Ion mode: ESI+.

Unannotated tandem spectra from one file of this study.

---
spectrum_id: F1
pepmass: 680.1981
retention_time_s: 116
mass_to_charge: [138.0553, 163.0393, 277.0924, 278.0957, 282.1189, 294.1189, 295.1223, 299.0743, 300.0776, 315.0482, 316.0517, 317.0461, 322.1502, 323.1535, 360.1506, 570.2041, 575.1595, 591.1333, 680.1979]
rel: [4, 3, 87, 11, 7, 58, 7, 37, 5, 78, 9, 6, 100, 15, 12, 7, 10, 5, 5]

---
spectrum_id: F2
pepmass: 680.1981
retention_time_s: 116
mass_to_charge: [96.8620, 130.0505, 154.0329, 172.0435, 182.0279, 239.0509, 257.0602, 419.1133, 533.1460, 680.2031]
rel: [3, 4, 100, 4, 18, 3, 12, 4, 11, 5]

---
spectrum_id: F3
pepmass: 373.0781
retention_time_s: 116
mass_to_charge: [373.0781]
rel: [100]

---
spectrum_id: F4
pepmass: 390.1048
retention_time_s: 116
mass_to_charge: [373.0781, 390.1048]
rel: [88, 100]

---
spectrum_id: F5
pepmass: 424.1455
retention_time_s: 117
mass_to_charge: [138.0553, 146.0815, 163.0393, 277.0924, 278.0957, 282.1189, 294.1189, 295.1223, 299.0743, 315.0482, 316.0518, 317.0459, 322.1502, 323.1535, 360.1507, 373.0771, 390.1038]
rel: [4, 3, 14, 72, 9, 5, 48, 6, 25, 43, 5, 3, 100, 14, 10, 4, 4]

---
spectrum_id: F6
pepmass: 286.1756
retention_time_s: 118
mass_to_charge: [127.0390, 130.0498, 132.1018, 138.0548, 141.9584, 145.0493, 147.0762, 163.0387, 164.0420, 166.0860, 180.0864, 181.0492, 198.0970, 216.0864, 229.1544, 238.1070, 246.1444, 265.0913, 268.1036, 282.1179, 283.1214, 286.1756]
rel: [5, 9, 6, 25, 4, 7, 10, 100, 10, 13, 10, 14, 10, 5, 13, 6, 5, 13, 14, 45, 5, 14]

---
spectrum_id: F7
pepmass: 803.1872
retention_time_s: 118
mass_to_charge: [138.0550, 163.0389, 164.0423, 181.0495, 277.0918, 278.0952, 294.1183, 295.1218, 299.0737, 315.0476, 316.0511, 317.0455, 322.1496, 323.1529, 355.1023, 356.1057, 360.1498, 365.1052, 377.0843, 393.0582, 522.1817, 803.1868]
rel: [5, 39, 4, 4, 39, 5, 25, 3, 16, 49, 6, 3, 100, 15, 45, 8, 14, 3, 3, 3, 3, 3]

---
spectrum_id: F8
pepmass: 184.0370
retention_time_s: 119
mass_to_charge: [130.0862, 138.0548, 146.0810, 147.0843, 163.0387]
rel: [11, 3, 100, 6, 12]

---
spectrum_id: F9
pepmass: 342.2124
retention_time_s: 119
mass_to_charge: [55.1251, 74.1266, 74.7625, 96.8607, 135.1024, 137.8134, 178.7174, 342.2151]
rel: [44, 63, 41, 100, 74, 46, 46, 60]

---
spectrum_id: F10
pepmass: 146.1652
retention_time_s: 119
mass_to_charge: [125.9866, 127.0393, 130.0502, 130.0865, 138.0551, 139.0583, 141.9588, 144.1021, 146.1653]
rel: [6, 5, 5, 37, 100, 7, 10, 54, 27]

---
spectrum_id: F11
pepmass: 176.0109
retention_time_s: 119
mass_to_charge: [132.0216, 176.0116]
rel: [100, 35]

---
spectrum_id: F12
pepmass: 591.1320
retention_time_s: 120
mass_to_charge: [138.0550, 146.1652, 163.0389, 277.0918, 278.0952, 294.1183, 295.1217, 299.0737, 315.0476, 316.0511, 317.0456, 322.1496, 323.1529, 355.1023, 360.1498, 365.1054, 518.1506, 575.1584]
rel: [5, 4, 10, 42, 5, 28, 3, 21, 67, 8, 5, 100, 15, 13, 16, 3, 4, 3]

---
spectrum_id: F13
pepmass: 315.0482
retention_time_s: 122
mass_to_charge: [138.0552, 163.0392, 180.0870, 181.0498, 198.0976, 277.0923, 278.0957, 282.1188, 294.1188, 295.1222, 298.0973, 299.0742, 300.0776, 315.0481]
rel: [4, 5, 3, 4, 3, 91, 11, 7, 59, 7, 14, 65, 8, 100]

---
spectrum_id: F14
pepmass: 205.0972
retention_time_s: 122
mass_to_charge: [188.0706, 205.0972]
rel: [65, 100]

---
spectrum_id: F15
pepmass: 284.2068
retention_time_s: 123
mass_to_charge: [256.1755, 257.1790, 284.2068]
rel: [100, 11, 94]

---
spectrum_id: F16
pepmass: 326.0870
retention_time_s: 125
mass_to_charge: [85.0293, 96.8620, 163.0398, 164.0431, 177.1595]
rel: [37, 45, 91, 100, 25]

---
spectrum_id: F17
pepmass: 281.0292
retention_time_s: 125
mass_to_charge: [281.0292]
rel: [100]

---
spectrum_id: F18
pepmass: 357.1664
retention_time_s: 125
mass_to_charge: [96.8605, 132.0451, 150.0556]
rel: [4, 100, 39]

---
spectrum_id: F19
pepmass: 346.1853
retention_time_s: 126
mass_to_charge: [318.1541, 319.1576, 346.1853]
rel: [100, 16, 19]

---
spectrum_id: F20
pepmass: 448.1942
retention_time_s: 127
mass_to_charge: [138.0549, 146.1651, 163.0389, 181.0494, 182.0528, 276.2069, 277.0917, 278.0950, 294.1182, 299.0736, 315.0475, 316.0510, 322.1494, 323.1527, 324.1541, 343.1024, 355.1022, 360.1285, 360.1498, 365.0840, 381.0580, 448.1938]
rel: [4, 5, 40, 47, 5, 4, 35, 4, 24, 25, 52, 6, 100, 15, 4, 14, 5, 18, 14, 8, 5, 6]

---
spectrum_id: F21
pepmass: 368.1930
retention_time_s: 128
mass_to_charge: [96.8602, 103.8962, 115.0401, 161.0819, 368.1952]
rel: [31, 15, 55, 39, 100]

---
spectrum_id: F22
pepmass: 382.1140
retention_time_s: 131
mass_to_charge: [146.0815, 163.0393, 181.0499, 277.0924, 278.0958, 282.1189, 294.1189, 295.1223, 299.0743, 300.0777, 303.0501, 307.1692, 315.0482, 316.0518, 317.0462, 322.1503, 323.1536, 325.0924, 326.0957, 343.1033, 360.1293, 360.1508]
rel: [4, 25, 25, 88, 11, 4, 58, 7, 50, 6, 5, 4, 50, 6, 4, 100, 14, 32, 5, 7, 9, 7]

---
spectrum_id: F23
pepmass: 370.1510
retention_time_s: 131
mass_to_charge: [138.0555, 146.1657, 163.0395, 181.0502, 190.0506, 276.2081, 277.0928, 278.0962, 294.1194, 299.0748, 300.0780, 315.0488, 316.0523, 317.0465, 320.1351, 322.1508, 323.1542, 325.0930, 360.1301, 360.1515, 365.0855, 365.1070]
rel: [4, 7, 21, 14, 5, 6, 38, 5, 25, 43, 5, 65, 8, 4, 5, 100, 14, 26, 14, 14, 4, 6]

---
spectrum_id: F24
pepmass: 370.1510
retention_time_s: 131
mass_to_charge: [51.5401, 62.9097, 65.4073, 71.9845, 72.5829, 82.6990, 96.8625, 165.6268]
rel: [28, 17, 15, 16, 53, 19, 100, 16]

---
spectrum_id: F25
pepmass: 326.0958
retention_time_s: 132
mass_to_charge: [163.0393, 181.0499, 190.0503, 277.0925, 278.0958, 282.1190, 294.1190, 295.1224, 299.0744, 303.0502, 307.0818, 315.0483, 322.1505, 323.1538, 326.0958]
rel: [28, 19, 8, 100, 12, 4, 69, 8, 16, 5, 3, 16, 47, 7, 18]

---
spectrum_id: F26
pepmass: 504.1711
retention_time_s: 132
mass_to_charge: [130.0866, 137.0600, 138.0553, 146.0815, 147.0846, 163.0392, 360.1295]
rel: [11, 7, 4, 100, 7, 6, 10]

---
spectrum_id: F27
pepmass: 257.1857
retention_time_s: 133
mass_to_charge: [58.0660, 96.8595, 211.1806, 257.1862]
rel: [2, 9, 35, 100]

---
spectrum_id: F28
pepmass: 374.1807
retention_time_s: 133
mass_to_charge: [130.0863, 138.0549, 144.1019, 163.0388, 181.0493, 190.0497, 212.1644, 213.1679, 266.1748, 300.2167, 314.2322, 315.2357, 328.0659, 330.0818, 346.1494, 347.1527, 360.1290, 360.1499, 361.1323, 365.0840, 367.0785, 374.1807]
rel: [7, 20, 36, 31, 15, 7, 74, 9, 8, 23, 100, 20, 14, 13, 49, 8, 47, 11, 8, 8, 9, 15]

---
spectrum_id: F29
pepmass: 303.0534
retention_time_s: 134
mass_to_charge: [130.0505, 135.0446, 138.0555, 139.0395, 146.0817, 147.0446, 148.0610, 163.0396, 164.0429, 179.0345, 180.0874, 181.0502, 190.0506, 277.0928, 278.0962, 294.1194, 295.1230, 299.0749, 300.0726, 301.0760]
rel: [3, 4, 7, 4, 5, 12, 3, 44, 4, 25, 3, 29, 7, 54, 7, 37, 5, 20, 100, 15]

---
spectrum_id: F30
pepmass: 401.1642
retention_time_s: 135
mass_to_charge: [59.9664, 96.8625, 106.0760, 148.1142, 163.0398, 164.0434, 193.0706, 239.0904, 357.2207, 401.1672]
rel: [16, 82, 13, 14, 93, 100, 14, 17, 14, 19]

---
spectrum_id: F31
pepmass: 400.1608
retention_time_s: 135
mass_to_charge: [355.1030, 356.1061, 357.1080, 400.1608]
rel: [100, 18, 3, 11]

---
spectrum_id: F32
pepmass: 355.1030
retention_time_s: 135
mass_to_charge: [355.1030]
rel: [100]

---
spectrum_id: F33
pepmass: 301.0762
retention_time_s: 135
mass_to_charge: [96.8626, 108.0535, 133.0295, 134.0326, 152.0435, 179.0350, 180.0384, 301.0760]
rel: [3, 3, 7, 11, 4, 40, 100, 3]

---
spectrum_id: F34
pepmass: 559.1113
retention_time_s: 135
mass_to_charge: [89.0396, 117.0346, 135.0451, 145.0295, 163.0400, 164.0438, 234.9702, 302.9962, 355.1049, 378.9918, 409.0241]
rel: [3, 4, 6, 8, 100, 4, 7, 4, 3, 6, 10]

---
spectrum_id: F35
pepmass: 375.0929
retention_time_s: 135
mass_to_charge: [375.0930]
rel: [100]

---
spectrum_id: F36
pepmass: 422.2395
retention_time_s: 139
mass_to_charge: [422.2395]
rel: [100]

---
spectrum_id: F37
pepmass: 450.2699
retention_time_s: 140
mass_to_charge: [422.2386, 423.2418, 450.2699]
rel: [100, 22, 36]

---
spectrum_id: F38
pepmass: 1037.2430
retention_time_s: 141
mass_to_charge: [147.0444, 163.0393, 165.0550, 181.0499, 277.0925, 278.0959, 294.1190, 299.0745, 300.0779, 315.0484, 322.1504, 323.1537, 325.0925, 344.1347, 355.1032, 356.1066, 360.1295, 360.1509, 449.1089, 575.1599, 935.2475, 1037.2429]
rel: [7, 20, 11, 5, 37, 5, 25, 40, 5, 24, 100, 15, 11, 4, 45, 8, 14, 5, 5, 4, 4, 4]

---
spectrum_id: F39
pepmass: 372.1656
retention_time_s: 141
mass_to_charge: [147.0443, 163.0392, 165.0549, 181.0498, 277.0923, 277.1665, 294.1188, 299.0743, 315.0482, 322.1502, 323.1537, 344.1347, 345.1381, 349.0901, 350.0935, 355.1030, 356.1064, 360.1293, 360.1508, 365.0641, 365.1060, 372.1659]
rel: [12, 30, 15, 7, 7, 3, 5, 9, 10, 39, 5, 100, 16, 17, 3, 83, 14, 10, 8, 14, 3, 23]

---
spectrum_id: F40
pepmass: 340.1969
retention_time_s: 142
mass_to_charge: [312.1653, 340.1969]
rel: [100, 39]

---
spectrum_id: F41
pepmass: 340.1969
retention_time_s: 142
mass_to_charge: [67.9114, 93.8996, 96.8610, 161.9611, 179.8972, 275.0247]
rel: [48, 39, 100, 46, 48, 44]

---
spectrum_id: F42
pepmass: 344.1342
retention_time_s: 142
mass_to_charge: [344.1342]
rel: [100]

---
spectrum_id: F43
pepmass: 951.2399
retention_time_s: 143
mass_to_charge: [450.1540, 951.2399]
rel: [10, 100]

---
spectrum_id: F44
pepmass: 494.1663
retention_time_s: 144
mass_to_charge: [130.0865, 137.0599, 138.0551, 146.0813, 147.0845, 154.0863, 163.0390, 312.1654, 342.1761, 344.1342, 345.1375, 360.1503, 370.2072, 372.1654, 434.2025, 439.1579, 494.1658]
rel: [10, 9, 3, 100, 6, 4, 4, 3, 11, 19, 3, 3, 3, 5, 3, 3, 4]

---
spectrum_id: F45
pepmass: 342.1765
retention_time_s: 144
mass_to_charge: [163.0967, 342.1765]
rel: [11, 100]

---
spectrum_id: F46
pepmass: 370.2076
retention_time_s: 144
mass_to_charge: [163.0967, 342.1765, 343.1798, 347.1317, 370.2076]
rel: [11, 100, 15, 23, 26]

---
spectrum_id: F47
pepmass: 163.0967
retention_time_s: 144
mass_to_charge: [163.0967]
rel: [100]

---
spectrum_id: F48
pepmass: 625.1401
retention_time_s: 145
mass_to_charge: [625.1401]
rel: [100]

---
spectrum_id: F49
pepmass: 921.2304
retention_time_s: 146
mass_to_charge: [921.2303]
rel: [100]

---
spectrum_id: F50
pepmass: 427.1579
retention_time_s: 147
mass_to_charge: [127.0390, 130.0865, 138.0551, 141.9588, 144.1021, 158.9614, 163.0390, 177.0547, 182.9853, 257.1383, 300.2173, 312.1654, 314.2327, 335.1237, 340.1967, 360.1504, 367.1503, 368.1536, 389.1322, 394.2438, 412.2081, 427.1577]
rel: [10, 10, 27, 10, 22, 9, 13, 22, 9, 8, 8, 24, 13, 24, 10, 15, 100, 19, 11, 8, 22, 18]

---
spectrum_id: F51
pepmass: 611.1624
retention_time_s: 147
mass_to_charge: [163.0392, 181.0499, 277.0923, 278.0957, 294.1189, 299.0743, 300.0776, 303.0501, 315.0482, 322.1503, 323.1536, 325.0927, 355.1031, 360.1507, 436.2189, 439.1243, 441.1741, 456.1510, 465.1026, 484.1823, 581.1518, 611.1620]
rel: [11, 5, 21, 3, 14, 21, 3, 3, 12, 62, 9, 3, 14, 3, 2, 4, 5, 5, 5, 7, 3, 100]

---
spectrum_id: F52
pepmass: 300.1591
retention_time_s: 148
mass_to_charge: [141.9584, 147.0437, 158.9610, 163.0386, 165.0543, 177.0543, 180.0862, 181.0491, 182.9848, 277.0913, 291.1447, 294.1177, 300.1589]
rel: [1, 1, 1, 4, 1, 2, 1, 1, 1, 2, 1, 1, 100]

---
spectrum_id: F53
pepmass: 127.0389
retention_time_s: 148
mass_to_charge: [127.0389]
rel: [100]

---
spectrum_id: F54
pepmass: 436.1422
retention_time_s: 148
mass_to_charge: [127.0389, 433.1346, 434.1377]
rel: [4, 100, 20]

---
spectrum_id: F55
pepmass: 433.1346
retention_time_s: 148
mass_to_charge: [127.0389, 433.1346]
rel: [4, 100]

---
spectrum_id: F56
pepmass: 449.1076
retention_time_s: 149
mass_to_charge: [449.1076]
rel: [100]

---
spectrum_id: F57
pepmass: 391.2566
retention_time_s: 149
mass_to_charge: [70.0667, 74.0616, 86.0978, 96.8634, 118.0697, 149.0247, 203.1408, 239.1410, 257.1530, 328.1913, 346.1998]
rel: [5, 3, 100, 10, 3, 14, 26, 33, 8, 6, 10]

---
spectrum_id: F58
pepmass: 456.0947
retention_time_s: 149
mass_to_charge: [163.0391, 181.0497, 277.0921, 278.0955, 282.1550, 294.1187, 295.1220, 299.0741, 300.0774, 315.0479, 316.0515, 322.1500, 323.1533, 325.0921, 344.1342, 344.2283, 355.1027, 360.1504, 434.1120, 449.1082, 456.0941]
rel: [10, 4, 35, 4, 4, 25, 3, 55, 6, 24, 3, 100, 15, 9, 6, 4, 10, 6, 9, 5, 4]

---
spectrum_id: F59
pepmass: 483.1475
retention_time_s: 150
mass_to_charge: [53.6807, 53.6836, 96.8615, 241.9819, 483.1489]
rel: [1, 5, 1, 1, 100]

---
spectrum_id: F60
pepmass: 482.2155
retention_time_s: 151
mass_to_charge: [167.0705, 298.2016, 299.2050, 433.1349, 434.1382, 444.2598, 445.2629, 446.2653, 455.1163]
rel: [7, 18, 3, 54, 11, 100, 25, 4, 9]
